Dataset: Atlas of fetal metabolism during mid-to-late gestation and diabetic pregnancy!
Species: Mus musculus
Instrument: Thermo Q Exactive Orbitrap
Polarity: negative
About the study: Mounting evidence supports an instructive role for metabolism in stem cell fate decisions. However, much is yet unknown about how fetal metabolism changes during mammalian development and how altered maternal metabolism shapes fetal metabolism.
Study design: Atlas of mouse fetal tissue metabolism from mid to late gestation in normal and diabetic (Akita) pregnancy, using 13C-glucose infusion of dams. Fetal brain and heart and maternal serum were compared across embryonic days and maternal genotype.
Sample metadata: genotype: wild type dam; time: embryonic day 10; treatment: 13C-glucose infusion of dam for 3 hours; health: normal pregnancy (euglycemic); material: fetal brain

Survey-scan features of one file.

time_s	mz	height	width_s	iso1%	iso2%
828	297.1524	1.5e4	355	-	-
828	280.8600	1.3e4	25	-	-
828	471.9607	1.2e4	18	-	-
828	240.8954	1.2e4	32	-	-
828	342.8647	1.2e4	18	-	-
828	214.9387	8.5e3	178	-	-
832	118.9409	7.0e4	32	-	-
832	322.8476	1.7e4	25	-	-
832	358.8496	1.4e4	21	-	-
832	138.9310	1.3e4	29	-	-
832	76.9900	1.2e4	335	-	-
832	294.8487	1.2e4	25	-	-
832	166.0300	1.0e4	91	-	-
832	298.8289	9.6e3	18	-	-
832	172.9322	7.8e3	29	-	-
835	182.9375	8.6e4	39	-	-
835	182.9872	6.4e4	25	-	-
835	94.9692	2.1e4	42	-	-
839	152.9700	1.5e4	202	-	-
839	168.9477	1.4e4	209	-	-
839	360.8259	1.2e4	28	-	-
839	180.9882	1.1e4	28	-	-
843	158.9241	1.4e5	28	-	-
843	358.8372	3.1e4	39	-	-
843	380.8192	1.6e4	32	-	-
843	320.8621	1.5e4	25	-	-
843	186.9033	1.4e4	18	-	-
843	438.8031	1.1e4	49	-	-
843	380.8315	9.5e3	35	-	-
843	551.9262	8.6e3	21	-	-
846	340.8391	1.2e5	25	-	-
846	182.9554	6.1e4	162	-	-
846	362.8214	4.1e4	25	-	-
846	184.9887	2.8e4	35	-	-
846	178.9142	2.5e4	28	-	-
846	484.8788	1.8e4	46	-	-
846	384.8031	1.4e4	25	-	-
846	388.8911	1.4e4	116	-	-
846	117.0394	1.1e4	386	-	-
846	356.8040	1.1e4	17	-	-
846	356.8137	1.0e4	25	-	-
846	510.8747	9.1e3	85	-	-
850	229.8886	9.5e3	21	-	-
850	218.8974	8.2e3	39	-	-
853	185.0293	1.4e4	21	-	-
853	408.8998	1.4e4	113	-	-
853	250.1443	1.1e4	413	-	-
853	416.8331	9.2e3	110	-	-
853	165.9965	8.7e3	130	-	-
856	182.8971	7.3e4	46	-	-
856	184.8935	2.4e4	35	-	-
856	94.9544	1.7e4	43	-	-
860	240.0218	8.3e3	178	-	-
860	371.9650	8.2e3	134	-	-
864	250.0362	7.1e4	335	-	-
864	165.9422	1.6e4	335	-	-
864	242.9777	1.3e4	18	-	-
864	284.0481	1.0e4	192	-	-
864	85.0111	7.8e3	18	-	-
871	228.2042	8.3e3	141	-	-
874	206.0459	7.3e4	342	-	-
874	420.8056	1.8e4	21	-	-
874	174.9401	1.3e4	206	-	-
878	406.9016	1.2e5	127	21	-
878	398.8236	7.1e4	25	-	-
878	141.9651	1.8e4	247	-	-
878	209.8923	1.8e4	25	-	-
878	236.1731	1.0e4	335	-	-
882	150.9368	1.9e4	192	-	-
882	198.9079	1.5e4	28	-	-
882	240.1429	9.8e3	317	-	-
885	313.9304	1.6e4	123	-	-
885	185.1174	8.1e3	21	-	-
888	235.9529	7.5e4	109	-	-
888	183.0298	7.5e4	25	-	-
892	74.9924	6.7e4	352	-	-
892	134.9597	5.5e4	338	-	-
892	388.8535	1.6e4	123	-	-
892	305.9939	1.3e4	223	-	-
892	266.0376	8.1e3	158	-	-
896	182.8984	7.7e4	21	-	-
896	392.8630	3.5e4	130	-	-
896	272.9161	1.5e4	81	-	-
896	354.9034	1.1e4	145	-	-
896	75.9932	1.1e4	320	-	-
896	430.8719	1.0e4	162	-	-
896	166.0298	9.5e3	101	-	-
896	210.9254	9.4e3	116	-	-
899	182.9556	6.2e4	141	-	-
899	184.9897	2.3e4	25	-	-
899	184.9513	2.0e4	88	-	-
899	142.9619	2.0e4	247	-	-
899	190.9179	1.9e4	172	-	-
899	172.9755	1.6e4	199	-	-
899	290.0164	1.4e4	193	-	-
902	182.9302	4.8e4	31	-	-
902	350.8938	1.4e4	84	-	-
902	232.9488	1.2e4	81	-	-
902	372.9141	1.2e4	130	-	-
902	166.0765	9.5e3	105	-	-
906	414.8445	3.0e4	148	-	-
906	182.9815	1.9e4	59	-	-
906	152.9823	1.8e4	112	-	-
906	348.8606	1.4e4	138	-	-
906	198.9486	1.3e4	151	-	-
906	478.7896	8.9e3	31	-	-
906	525.9721	8.3e3	88	-	-
909	105.9346	2.3e4	529	-	-
909	188.9535	2.2e4	186	-	-
909	221.1814	1.0e4	382	-	-
909	393.8620	9.1e3	95	-	-
909	85.0030	8.1e3	94	-	-
909	174.9733	8.0e3	162	-	-
909	112.9979	7.9e3	74	-	-
913	182.9353	8.8e4	18	-	-
913	182.9878	7.0e4	14	-	-
913	184.9318	2.8e4	18	-	-
913	212.9496	1.6e4	130	-	-
913	157.0606	1.1e4	407	-	-
913	94.9761	1.0e4	92	-	-
917	372.8757	2.0e4	120	-	-
917	330.9214	1.9e4	151	-	-
917	214.9329	1.8e4	176	-	-
917	394.8592	1.1e4	109	-	-
917	328.8871	1.0e4	123	-	-
917	280.8727	8.8e3	70	-	-
920	183.0276	8.5e4	63	-	-
920	172.9162	2.3e4	196	-	-
920	256.8901	1.9e4	203	-	-
920	312.9097	1.3e4	67	-	-
920	270.8926	1.2e4	144	-	-
920	256.9154	1.1e4	144	-	-
920	330.8591	1.1e4	134	-	-
924	140.9643	1.3e5	328	-	-
924	314.8855	9.1e4	162	-	-
924	143.9143	2.6e4	14	-	-
924	251.9467	2.3e4	144	-	-
924	185.0285	2.1e4	32	-	-
924	252.9435	2.0e4	148	-	-
924	184.9520	1.8e4	49	-	-
924	238.9479	1.4e4	196	-	-
924	410.8349	1.3e4	95	-	-
924	232.9364	1.1e4	148	-	-
924	269.2117	7.8e3	49	-	-
927	154.9585	4.8e4	158	-	-
927	154.9710	1.8e4	116	-	-
927	175.9319	1.1e4	18	-	-
927	498.8268	1.1e4	126	-	-
930	255.9181	1.5e4	130	-	-
930	156.9538	1.3e4	193	-	-
930	192.9749	1.1e4	109	-	-
930	173.9689	1.1e4	148	-	-
930	194.9636	1.1e4	91	-	-
930	94.9669	9.5e3	95	-	-
930	292.9159	9.3e3	85	-	-
930	333.8954	7.7e3	70	-	-
934	254.9186	1.5e5	137	-	-
934	182.9373	8.6e4	31	-	-
934	336.8675	3.4e4	141	-	-
934	181.9577	1.4e4	194	-	-
934	276.9258	1.1e4	77	-	-
938	354.8781	6.1e4	119	-	-
938	184.9323	2.8e4	38	-	-
938	182.9980	2.6e4	59	-	-
938	94.9690	1.9e4	28	-	-
938	315.8850	1.6e4	148	-	-
938	436.8255	1.3e4	105	-	-
938	316.8818	1.2e4	105	-	-
938	287.8795	9.7e3	63	-	-
938	120.9951	8.5e3	77	-	-
938	135.0286	8.2e3	119	-	-
941	231.9145	1.1e4	183	-	-
941	182.9263	1.0e4	53	-	-
945	194.9514	1.1e5	126	-	-
945	123.9451	2.8e4	38	-	-
945	320.8902	2.1e4	56	-	-
945	118.9256	8.7e3	42	-	-
945	320.8646	8.0e3	42	-	-
948	222.9143	1.5e5	194	-	-
948	376.8601	4.3e4	66	-	-
948	300.9035	1.7e4	119	-	-
948	520.8086	1.7e4	63	-	-
948	420.8496	1.1e4	52	-	-
948	386.8456	8.6e3	45	-	-
948	169.0856	8.6e3	31	-	-
948	392.8337	8.4e3	38	-	-
948	322.8615	8.1e3	123	-	-
948	304.9195	8.0e3	70	-	-
951	180.9571	1.2e5	200	-	-
951	272.0184	2.6e4	211	-	-
951	234.9318	1.7e4	190	-	-
951	224.9471	1.6e4	123	-	-
951	271.9076	1.2e4	52	-	-
951	187.0965	9.0e3	345	-	-
951	142.0861	7.8e3	207	-	-
955	162.9592	1.1e5	28	-	-
955	247.9300	1.5e4	56	-	-
955	346.8762	1.2e4	94	-	-
955	299.8870	1.1e4	42	-	-
955	240.8889	8.4e3	91	-	-
